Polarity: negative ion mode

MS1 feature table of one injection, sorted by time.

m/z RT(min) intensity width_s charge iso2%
162.885 2.40 8.1e0 3 - -
385.108 2.43 3.3e1 3 - -
179.035 2.43 3.1e1 3 - -
191.036 2.43 1.3e1 3 - -
146.937 2.43 9.1e0 4 - -
145.933 2.43 5.1e0 5 - -
208.061 2.44 5.5e1 3 - -
229.012 2.44 5.1e0 4 - -
448.966 2.44 4.1e0 3 - -
611.146 2.45 1.8e1 5 - -
161.043 2.47 1.2e1 6 - -
134.984 2.49 7.1e0 4 - -
183.012 2.49 2.0e1 4 - -
101.937 2.50 6.1e0 3 - -
449.112 2.51 1.9e1 2 - -
102.949 2.52 2.0e1 13 - -
134.988 2.52 7.1e0 5 - -
125.023 2.53 6.1e0 4 - -
162.901 2.54 1.3e1 3 - -
101.027 2.54 8.1e0 2 - -
431.999 2.55 3.6e1 3 - -
103.917 2.55 1.1e1 6 - -
151.896 2.55 7.3e0 4 - -
611.149 2.56 1.6e1 3 - -
493.023 2.56 1.1e1 4 - -
147.042 2.57 3.8e1 3 - -
103.054 2.57 2.2e1 2 - -
338.090 2.58 4.3e1 3 - -
480.051 2.58 1.8e1 4 - -
122.025 2.58 1.3e1 3 - -
137.010 2.59 4.1e1 5 - -
520.948 2.59 1.6e1 4 - -
506.930 2.59 1.3e1 4 - -
461.026 2.59 1.1e1 3 - -
134.987 2.59 6.1e0 4 - -
103.923 2.60 1.3e1 4 - -
114.056 2.60 7.1e0 8 - -
179.894 2.60 5.1e0 6 - -
162.978 2.60 1.0e1 3 - -
115.920 2.60 9.1e0 7 - -
